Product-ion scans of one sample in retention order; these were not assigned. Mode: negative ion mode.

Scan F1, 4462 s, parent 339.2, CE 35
<m_z>321.3 323.4 295.3 275.6</m_z>
<relInt>100 17 5 4</relInt>

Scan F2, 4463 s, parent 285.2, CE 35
<m_z>267.1 241.2 269.1 268.1 225.3 249.2 223.2 93.0 182.9</m_z>
<relInt>100 97 23 12 9 8 7 4 4</relInt>

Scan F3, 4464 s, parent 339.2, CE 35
<m_z>321.3 323.3 183.0</m_z>
<relInt>100 15 6</relInt>

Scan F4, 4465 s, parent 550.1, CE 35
<m_z>454.2 219.9 514.4 487.2 500.0 504.6 531.5 532.3 503.6 188.2 518.3 297.2 376.2 490.9</m_z>
<relInt>100 87 35 21 19 14 14 12 7 6 5 5 5 5</relInt>

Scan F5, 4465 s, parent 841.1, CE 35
<m_z>822.8 493.9 684.1 787.5 492.4 783.2 730.6 698.6 583.5 628.3 682.8 446.9 794.9 555.2</m_z>
<relInt>100 93 64 54 52 50 48 41 41 40 35 22 22 21</relInt>

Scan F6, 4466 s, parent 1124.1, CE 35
<m_z>451.4 1124.1 1066.5 612.5 1106.3</m_z>
<relInt>100 99 84 68 44</relInt>

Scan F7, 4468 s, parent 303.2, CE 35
<m_z>286.2 285.2</m_z>
<relInt>100 36</relInt>

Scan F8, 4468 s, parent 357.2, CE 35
<m_z>341.3 343.2 340.3</m_z>
<relInt>100 13 4</relInt>

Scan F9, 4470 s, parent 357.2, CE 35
<m_z>339.3 341.3 299.4 323.4</m_z>
<relInt>100 18 5 5</relInt>

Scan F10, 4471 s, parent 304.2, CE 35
<m_z>286.2 285.3</m_z>
<relInt>100 37</relInt>

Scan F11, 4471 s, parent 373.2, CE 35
<m_z>355.3 327.1 337.3</m_z>
<relInt>100 8 7</relInt>

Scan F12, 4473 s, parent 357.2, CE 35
<m_z>339.2 341.2 323.3 321.5 313.2 283.3</m_z>
<relInt>100 23 13 5 5 4</relInt>

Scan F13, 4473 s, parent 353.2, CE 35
<m_z>335.2 337.3 259.3 309.1</m_z>
<relInt>100 16 13 6</relInt>

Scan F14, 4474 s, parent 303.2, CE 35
<m_z>286.3 285.3</m_z>
<relInt>100 39</relInt>

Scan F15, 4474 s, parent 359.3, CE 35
<m_z>341.3 343.1</m_z>
<relInt>100 20</relInt>

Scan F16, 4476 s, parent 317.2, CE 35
<m_z>299.2</m_z>
<relInt>100</relInt>

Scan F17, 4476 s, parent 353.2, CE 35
<m_z>335.3 337.2 309.2 259.2 317.1 311.3</m_z>
<relInt>100 22 15 13 9 5</relInt>

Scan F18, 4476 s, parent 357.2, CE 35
<m_z>339.2 341.4 323.4 313.3 311.1</m_z>
<relInt>100 18 5 4 4</relInt>

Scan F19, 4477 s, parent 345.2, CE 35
<m_z>327.3 301.0 309.1 311.3 249.3 315.0 280.9 267.5 265.5 283.2 328.2 113.2 309.7 157.0</m_z>
<relInt>100 22 10 8 8 7 7 7 7 7 6 6 6 5</relInt>

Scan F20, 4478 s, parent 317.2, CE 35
<m_z>299.2</m_z>
<relInt>100</relInt>

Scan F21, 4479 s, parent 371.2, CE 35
<m_z>353.3 325.2 335.3 327.3</m_z>
<relInt>100 8 6 4</relInt>

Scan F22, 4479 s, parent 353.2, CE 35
<m_z>335.2 337.4 259.2 311.2</m_z>
<relInt>100 19 9 4</relInt>

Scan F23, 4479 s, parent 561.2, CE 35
<m_z>515.3 532.7 524.2 523.2 418.4 555.3 525.2 520.1 544.4 502.7 481.5 493.2 517.8 373.3</m_z>
<relInt>100 17 14 14 13 12 12 11 10 7 6 5 5 5</relInt>

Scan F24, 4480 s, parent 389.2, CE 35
<m_z>371.2 247.1 233.2 275.2 343.3 261.3 257.3 303.2 289.2 327.5 345.3 142.9 173.0 325.2</m_z>
<relInt>100 42 25 25 24 18 17 17 17 11 11 11 11 11</relInt>

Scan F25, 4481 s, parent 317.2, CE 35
<m_z>299.2</m_z>
<relInt>100</relInt>

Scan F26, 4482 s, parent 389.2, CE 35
<m_z>371.4 372.2 345.3 275.1 289.1 261.3 247.4 353.4 370.5 373.4 213.2 343.3 246.1 315.3</m_z>
<relInt>100 28 23 18 17 15 15 13 13 13 12 11 10 9</relInt>

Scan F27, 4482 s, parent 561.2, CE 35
<m_z>543.1 515.3 320.9 249.2 544.1 496.6 447.3 448.2 369.0 429.1 506.5 481.4 516.1 525.1</m_z>
<relInt>100 94 31 24 24 19 19 18 16 14 13 12 12 11</relInt>

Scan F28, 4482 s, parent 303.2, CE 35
<m_z>285.3</m_z>
<relInt>100</relInt>

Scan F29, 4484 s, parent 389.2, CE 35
<m_z>371.3 353.5 289.2 343.2 275.3 345.1 219.1 373.5 372.5 287.3 247.1 261.2 273.0 301.3</m_z>
<relInt>100 27 24 21 16 14 13 13 12 12 10 9 8 8</relInt>

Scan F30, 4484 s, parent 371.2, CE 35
<m_z>353.3 327.3 325.2 335.1 301.2</m_z>
<relInt>100 7 7 6 4</relInt>

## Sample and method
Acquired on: LTQ-FT (Thermo Fisher Scientific)
Run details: blank or medium control
Study: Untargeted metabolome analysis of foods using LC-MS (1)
